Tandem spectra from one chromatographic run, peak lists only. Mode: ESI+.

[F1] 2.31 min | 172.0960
87.041, int 50
97.068, int 50
108.088, int 34
113.939, int 43
130.960, int 40
131.926, int 29
132.006, int 52
135.115, int 33
141.975, int 54
148.019, int 49
148.980, int 60
150.023, int 33
156.073, int 39
172.094, int 100

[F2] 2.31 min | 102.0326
84.964, int 61
88.021, int 71
100.032, int 100

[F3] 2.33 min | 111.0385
79.014, int 8
87.004, int 100
88.021, int 45
96.008, int 49
97.031, int 37
99.012, int 45
105.008, int 56

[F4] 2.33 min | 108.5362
77.997, int 72
91.907, int 100
96.009, int 91
106.031, int 88

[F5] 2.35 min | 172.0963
85.064, int 80
87.043, int 100
97.062, int 78
98.993, int 69
123.954, int 85
127.108, int 75
131.999, int 93
149.010, int 56
154.965, int 83
172.093, int 86

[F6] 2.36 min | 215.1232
137.091, int 16
139.076, int 31
154.966, int 24
155.098, int 32
163.038, int 20
186.996, int 20
192.966, int 15
197.933, int 11
197.989, int 13
199.094, int 37
215.124, int 100

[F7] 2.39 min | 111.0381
74.978, int 36
79.044, int 18
87.001, int 70
98.981, int 6
99.012, int 100

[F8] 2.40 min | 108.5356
87.000, int 52
96.013, int 87
97.025, int 20
97.936, int 93
106.031, int 100

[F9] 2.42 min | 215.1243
86.096, int 73
95.048, int 59
160.122, int 65
166.991, int 46
176.040, int 66
183.024, int 52
197.120, int 56
199.103, int 42
215.125, int 100

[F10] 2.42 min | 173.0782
89.056, int 34
101.978, int 21
103.077, int 53
108.088, int 37
127.072, int 53
131.108, int 57
143.057, int 57
148.976, int 56
154.984, int 48
156.978, int 42
173.076, int 100

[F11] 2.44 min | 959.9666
251.126, int 24
454.922, int 23
509.184, int 24
594.016, int 20
602.496, int 23
701.025, int 20
756.516, int 20
786.888, int 20
838.763, int 25
874.521, int 28
915.940, int 20
940.980, int 19
957.991, int 26
959.975, int 100

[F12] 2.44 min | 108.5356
77.997, int 59
87.004, int 100
88.021, int 81
89.938, int 63
97.027, int 83
99.052, int 44

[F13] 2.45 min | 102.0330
85.162, int 17
88.023, int 100
90.524, int 78
97.031, int 58
99.062, int 33
99.529, int 90

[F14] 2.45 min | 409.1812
101.055, int 37
135.066, int 43
164.108, int 37
173.166, int 39
220.933, int 38
249.079, int 47
267.167, int 37
271.142, int 42
272.949, int 38
301.845, int 37
345.101, int 44
349.109, int 39
357.937, int 54
409.181, int 100

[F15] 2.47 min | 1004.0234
206.055, int 52
225.107, int 60
231.058, int 49
278.816, int 40
309.131, int 40
419.200, int 40
503.797, int 42
564.181, int 50
664.014, int 52
665.890, int 42
870.962, int 46
933.464, int 65
943.985, int 100
944.982, int 41

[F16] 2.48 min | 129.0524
111.971, int 90
115.039, int 100
129.052, int 79

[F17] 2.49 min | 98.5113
79.022, int 85
87.003, int 100
88.006, int 18
96.010, int 94

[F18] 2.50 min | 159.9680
97.971, int 23
113.959, int 34
131.972, int 26
141.955, int 100
142.093, int 22
159.967, int 50

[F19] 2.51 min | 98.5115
87.000, int 53
88.023, int 100

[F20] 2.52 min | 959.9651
204.088, int 30
213.094, int 30
242.015, int 28
399.073, int 34
452.860, int 29
511.560, int 35
523.754, int 24
561.197, int 31
742.757, int 28
746.391, int 33
793.130, int 24
796.975, int 36
814.036, int 27
959.961, int 100

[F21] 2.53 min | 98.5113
79.019, int 82
87.003, int 100

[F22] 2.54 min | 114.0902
83.040, int 20
114.091, int 100

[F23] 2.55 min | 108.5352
81.976, int 14
87.003, int 100
96.008, int 12
98.012, int 37
100.052, int 17
100.108, int 5
105.012, int 33
105.994, int 14

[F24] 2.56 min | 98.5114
79.019, int 95
87.000, int 100
88.021, int 72
88.113, int 20
96.008, int 86

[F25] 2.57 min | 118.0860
99.951, int 18
100.020, int 23
114.958, int 34
118.085, int 100

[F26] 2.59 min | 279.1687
86.097, int 100
95.063, int 48
106.049, int 42
145.049, int 52
159.964, int 45
163.036, int 35
182.970, int 55
205.117, int 55
247.135, int 37
251.070, int 38
255.871, int 48
260.246, int 40
262.135, int 41
269.136, int 41

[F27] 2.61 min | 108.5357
86.008, int 100
87.003, int 100
87.014, int 82
87.058, int 29
90.951, int 51
95.009, int 79
98.012, int 71
100.022, int 22

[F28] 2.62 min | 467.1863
107.081, int 56
152.144, int 56
154.132, int 52
237.110, int 63
269.117, int 75
282.824, int 52
307.118, int 52
308.849, int 53
321.162, int 49
404.196, int 70
416.223, int 50
465.340, int 51
465.529, int 65
467.182, int 100

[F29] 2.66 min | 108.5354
77.997, int 87
86.999, int 76
90.947, int 75
98.013, int 100

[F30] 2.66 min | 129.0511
92.941, int 63
106.031, int 80
111.040, int 57
117.046, int 100
129.052, int 70

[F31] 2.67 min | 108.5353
89.505, int 29
89.900, int 7
90.527, int 34
98.512, int 100
98.956, int 12
99.282, int 5
99.405, int 17
106.520, int 37
108.534, int 37

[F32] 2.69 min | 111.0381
87.000, int 64
91.025, int 56
96.009, int 67
97.029, int 17
99.012, int 100
99.072, int 13
106.029, int 83
108.015, int 82

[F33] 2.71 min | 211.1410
107.088, int 20
114.090, int 18
130.083, int 19
131.067, int 23
149.053, int 23
151.972, int 22
153.092, int 24
189.073, int 25
191.976, int 24
193.071, int 20
193.121, int 26
195.114, int 23
207.141, int 19
211.143, int 100

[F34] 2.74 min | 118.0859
99.959, int 17
111.970, int 19
112.976, int 12
118.084, int 100

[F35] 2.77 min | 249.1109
118.991, int 73
121.100, int 83
143.088, int 77
143.866, int 78
149.068, int 75
157.083, int 84
159.078, int 73
163.147, int 78
170.072, int 86
173.062, int 87
177.068, int 86
192.067, int 86
208.089, int 100
240.040, int 79

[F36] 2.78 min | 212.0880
93.070, int 35
100.048, int 59
113.058, int 38
114.092, int 30
130.088, int 34
149.053, int 25
154.851, int 46
170.955, int 36
172.978, int 15
192.084, int 41
195.121, int 39
212.089, int 100

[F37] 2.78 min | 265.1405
139.071, int 14
158.086, int 13
159.077, int 13
169.076, int 13
187.075, int 14
203.064, int 14
205.049, int 15
207.066, int 14
207.096, int 14
211.157, int 12
229.047, int 17
238.103, int 15
249.110, int 100
253.064, int 15

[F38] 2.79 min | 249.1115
98.987, int 21
140.140, int 18
144.050, int 21
147.091, int 18
161.092, int 22
170.073, int 24
175.081, int 18
177.073, int 21
189.038, int 24
212.891, int 20
215.119, int 18
218.082, int 20
236.031, int 22
249.115, int 100

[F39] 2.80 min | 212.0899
93.074, int 27
105.079, int 25
130.083, int 20
133.109, int 23
149.058, int 31
151.973, int 56
161.913, int 26
175.042, int 29
180.112, int 33
187.916, int 31
192.972, int 29
195.123, int 20
208.798, int 26
212.086, int 100

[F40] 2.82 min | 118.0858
83.375, int 17
96.564, int 31
106.517, int 17
118.084, int 100

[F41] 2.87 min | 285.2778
125.103, int 37
163.031, int 45
169.112, int 30
211.909, int 32
227.128, int 32
231.917, int 37
238.886, int 32
239.053, int 33
266.077, int 36
267.174, int 34
269.166, int 39
279.092, int 42
280.929, int 30
285.275, int 100

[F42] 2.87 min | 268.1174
123.057, int 100
124.080, int 76
125.094, int 75
144.949, int 90
175.116, int 76
180.179, int 70
186.103, int 80
212.004, int 75
217.009, int 82
226.868, int 76
249.111, int 82
250.110, int 72
251.085, int 79
252.846, int 80

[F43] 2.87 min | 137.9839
102.971, int 100
109.063, int 48
118.957, int 27
120.052, int 46
120.982, int 71
137.983, int 53

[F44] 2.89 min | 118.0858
101.023, int 50
118.086, int 100

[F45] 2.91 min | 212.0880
95.089, int 100
113.971, int 61
130.087, int 56
133.966, int 58
135.117, int 42
149.058, int 92
151.094, int 29
154.935, int 34
175.147, int 43
179.105, int 66
195.123, int 86
196.105, int 91
196.130, int 55

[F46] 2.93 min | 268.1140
109.103, int 33
128.066, int 35
131.083, int 40
163.976, int 33
169.058, int 35
172.099, int 100
186.112, int 87
187.122, int 35
194.103, int 31
201.077, int 43
207.169, int 37
249.116, int 38
251.155, int 31
268.113, int 87

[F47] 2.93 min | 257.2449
97.098, int 47
103.075, int 43
143.881, int 40
155.140, int 39
168.141, int 40
177.102, int 30
177.155, int 33
181.055, int 38
196.919, int 30
235.848, int 32
236.275, int 30
239.123, int 40
239.144, int 36
257.246, int 100

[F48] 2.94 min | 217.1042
105.036, int 42
111.040, int 49
113.963, int 28
140.077, int 34
141.102, int 33
144.076, int 34
153.979, int 24
162.047, int 46
174.146, int 35
177.934, int 29
177.976, int 41
200.959, int 45
201.182, int 27
217.103, int 100

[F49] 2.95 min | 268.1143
101.061, int 46
123.055, int 61
140.041, int 40
151.043, int 38
172.098, int 51
186.111, int 68
214.973, int 38
227.998, int 40
234.090, int 39
249.112, int 62
249.843, int 36
250.112, int 51
250.204, int 38
268.117, int 100

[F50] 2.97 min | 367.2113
196.069, int 50
212.074, int 43
216.100, int 46
216.863, int 62
218.129, int 48
260.073, int 47
269.019, int 41
285.133, int 41
319.102, int 48
346.033, int 43
351.218, int 56
365.130, int 46
365.179, int 42
367.213, int 100

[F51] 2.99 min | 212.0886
84.958, int 52
109.101, int 41
130.084, int 94
166.042, int 34
169.060, int 50
169.977, int 25
180.072, int 67
195.001, int 41
195.125, int 53
195.162, int 60
197.109, int 19
204.881, int 21
210.093, int 44
212.088, int 100

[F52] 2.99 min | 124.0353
100.028, int 87
109.036, int 100
109.051, int 38
124.038, int 79

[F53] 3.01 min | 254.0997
87.041, int 36
89.060, int 48
107.084, int 41
147.123, int 60
172.099, int 100
186.116, int 37
202.065, int 36
207.172, int 45
213.010, int 49
237.978, int 38
243.855, int 36
247.051, int 44
252.227, int 46
254.099, int 65

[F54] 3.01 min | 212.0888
107.071, int 37
109.099, int 36
114.058, int 35
115.853, int 38
115.999, int 48
130.088, int 64
134.985, int 43
181.077, int 55
193.085, int 39
195.124, int 52
195.151, int 57
196.122, int 35
201.049, int 51
212.091, int 100

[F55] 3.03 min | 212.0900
86.102, int 27
130.088, int 25
131.006, int 25
151.977, int 20
165.108, int 22
175.142, int 21
180.104, int 26
188.988, int 18
194.139, int 22
194.938, int 24
195.122, int 43
212.089, int 100

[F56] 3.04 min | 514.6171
151.035, int 29
163.038, int 27
171.109, int 28
181.047, int 100
183.062, int 27
212.187, int 39
235.101, int 36
268.115, int 27
269.156, int 37
280.173, int 27
311.169, int 32
373.974, int 28
381.224, int 32
474.000, int 30

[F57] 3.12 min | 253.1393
115.998, int 37
172.095, int 63
175.142, int 36
181.170, int 41
183.018, int 36
183.212, int 38
185.084, int 40
193.995, int 50
194.999, int 38
207.095, int 36
223.019, int 49
229.944, int 39
237.138, int 36
253.142, int 100

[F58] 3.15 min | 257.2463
89.056, int 66
93.072, int 88
103.073, int 62
111.082, int 61
113.056, int 64
149.061, int 84
184.090, int 95
191.055, int 95
213.007, int 59
214.190, int 100
224.169, int 81
238.158, int 61
239.153, int 70
257.244, int 57

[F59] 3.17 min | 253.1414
97.999, int 15
109.099, int 25
125.101, int 15
157.026, int 20
172.093, int 18
193.046, int 25
195.090, int 20
208.032, int 27
208.195, int 19
211.970, int 17
216.059, int 24
222.995, int 18
237.169, int 17
253.139, int 100

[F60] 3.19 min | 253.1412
157.045, int 25
172.095, int 34
179.100, int 25
191.024, int 29
194.048, int 32
195.101, int 32
212.097, int 23
213.178, int 28
226.114, int 24
231.028, int 26
235.125, int 30
236.092, int 25
238.045, int 28
253.139, int 100

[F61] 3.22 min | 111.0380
87.002, int 53
87.038, int 9
90.972, int 18
91.027, int 48
99.010, int 100
100.026, int 23
109.043, int 54

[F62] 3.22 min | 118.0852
81.944, int 15
107.520, int 43
113.170, int 17
118.088, int 100

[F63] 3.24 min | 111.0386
87.004, int 62
88.021, int 62
97.027, int 100
99.012, int 92
104.851, int 9
108.949, int 21

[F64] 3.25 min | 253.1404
97.989, int 65
107.082, int 39
111.074, int 54
133.967, int 90
155.066, int 49
172.095, int 100
175.034, int 67
192.914, int 64
211.007, int 61
213.001, int 42
218.129, int 57
219.135, int 61
223.078, int 59
223.161, int 89

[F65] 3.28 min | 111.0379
79.019, int 45
87.001, int 52
88.020, int 100
90.115, int 27
91.021, int 17
96.009, int 43
97.031, int 49
99.012, int 80
99.055, int 11
100.088, int 37
109.038, int 33
111.038, int 48

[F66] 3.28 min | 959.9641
197.159, int 61
242.089, int 42
342.065, int 47
397.205, int 50
420.675, int 50
497.158, int 53
565.533, int 53
678.860, int 82
707.176, int 57
716.814, int 47
720.993, int 49
732.956, int 67
879.425, int 51
959.956, int 100

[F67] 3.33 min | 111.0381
79.014, int 38
87.002, int 47
88.021, int 12
90.042, int 7
94.010, int 12
97.026, int 46
99.012, int 100
99.999, int 31
100.037, int 50
106.946, int 17
107.850, int 18
109.038, int 38

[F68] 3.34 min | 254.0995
89.063, int 34
116.001, int 44
119.050, int 54
121.106, int 50
151.072, int 52
153.055, int 53
155.106, int 34
159.040, int 68
171.114, int 100
172.094, int 71
194.078, int 53
195.101, int 75
213.923, int 39
230.940, int 30

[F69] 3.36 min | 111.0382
79.016, int 46
91.025, int 42
97.027, int 37
99.012, int 100
100.028, int 32

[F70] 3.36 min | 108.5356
87.004, int 100

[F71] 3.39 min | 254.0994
87.045, int 45
141.128, int 37
169.992, int 22
172.097, int 68
177.105, int 30
193.118, int 40
212.940, int 26
218.009, int 48
218.932, int 50
235.171, int 41
236.172, int 52
237.125, int 33
239.148, int 100
243.068, int 35

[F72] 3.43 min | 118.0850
99.945, int 19
102.071, int 22
118.085, int 100

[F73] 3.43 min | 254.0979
99.116, int 45
112.078, int 50
123.039, int 46
135.073, int 42
149.996, int 54
151.075, int 39
172.100, int 100
173.101, int 45
192.064, int 62
193.923, int 43
227.110, int 41
238.131, int 37
239.147, int 52
254.096, int 82

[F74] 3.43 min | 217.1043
157.085, int 32
163.033, int 27
174.953, int 23
177.015, int 19
183.102, int 25
185.003, int 20
193.052, int 25
195.090, int 21
198.145, int 22
217.105, int 100

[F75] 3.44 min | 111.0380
79.017, int 45
87.003, int 100
88.023, int 65
90.006, int 40
91.035, int 21
96.010, int 28
97.031, int 36
97.956, int 28
99.012, int 33
99.029, int 30
100.032, int 25
108.036, int 27
108.960, int 26
111.038, int 42

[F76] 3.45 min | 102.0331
79.016, int 45
88.021, int 100
93.049, int 16
94.033, int 16
97.031, int 40

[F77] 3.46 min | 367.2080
93.075, int 89
165.136, int 100
221.117, int 72
229.080, int 69
239.123, int 86
249.136, int 67
251.114, int 78
265.134, int 70
292.167, int 97
293.147, int 92
334.177, int 77
335.137, int 72
337.222, int 98
350.254, int 84

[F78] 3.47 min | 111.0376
79.017, int 32
87.004, int 100
88.022, int 51
96.007, int 66
97.028, int 30
99.011, int 27
99.098, int 11
99.949, int 23
100.033, int 28
102.033, int 28

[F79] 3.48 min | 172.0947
82.028, int 56
109.101, int 100
125.963, int 26
128.044, int 58
132.002, int 42
148.974, int 39
151.060, int 23
154.994, int 34
155.098, int 25
172.098, int 29

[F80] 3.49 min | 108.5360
89.507, int 36
97.025, int 16
97.511, int 72
98.009, int 12
98.511, int 100

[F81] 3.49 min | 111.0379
79.018, int 64
88.022, int 100
91.947, int 36
97.027, int 94
99.013, int 68
100.030, int 50
102.043, int 63
108.015, int 67
111.040, int 40

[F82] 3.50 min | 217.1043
109.101, int 27
134.070, int 27
148.980, int 8
158.071, int 50
173.083, int 35
189.079, int 56
217.103, int 100

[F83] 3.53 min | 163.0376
84.961, int 36
94.083, int 4
99.062, int 33
106.985, int 47
119.046, int 35
128.046, int 13
128.075, int 6
132.967, int 31
143.990, int 32
147.019, int 18
160.074, int 11
163.040, int 100

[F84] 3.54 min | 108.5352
87.005, int 15
89.505, int 12
96.012, int 15
97.514, int 31
98.005, int 4
98.434, int 8
98.513, int 100
98.703, int 10
98.796, int 6
99.197, int 4
100.732, int 6

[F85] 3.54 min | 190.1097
87.041, int 100
102.101, int 42
130.086, int 32
135.080, int 31
143.059, int 32
149.957, int 35
154.970, int 30
165.973, int 34
167.974, int 38
171.103, int 38
173.078, int 42
177.995, int 49
179.984, int 31
182.162, int 36

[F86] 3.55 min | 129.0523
88.023, int 64
92.899, int 56
106.035, int 100
112.963, int 49

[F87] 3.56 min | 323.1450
87.043, int 21
153.996, int 8
187.064, int 43
189.125, int 40
222.927, int 22
282.133, int 42
298.062, int 20
305.167, int 40
307.248, int 39
321.162, int 37
323.147, int 100

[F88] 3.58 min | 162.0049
105.069, int 62
107.045, int 64
119.053, int 73
119.070, int 92
121.974, int 70
125.985, int 62
140.065, int 96
143.998, int 68
145.110, int 82
151.072, int 100
160.032, int 70
162.004, int 86

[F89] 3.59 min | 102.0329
84.960, int 59
88.021, int 100
95.869, int 50
97.027, int 24

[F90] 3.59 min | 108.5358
87.002, int 82
89.060, int 59
89.964, int 49
96.015, int 78
97.031, int 100
98.013, int 54

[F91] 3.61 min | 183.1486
94.124, int 34
96.088, int 27
97.967, int 30
115.979, int 34
140.058, int 35
141.959, int 54
156.136, int 82
159.969, int 58
161.976, int 22
162.017, int 25
165.088, int 32
166.981, int 27
179.981, int 27
183.148, int 100

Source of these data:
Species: Homo sapiens
Instrument: maXis
Time: week 0
Clinical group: healthy
Treatment: personal products before study
Method: C18 positive ESI, maXis Q-TOF
Material: skin swab, Foot
Project: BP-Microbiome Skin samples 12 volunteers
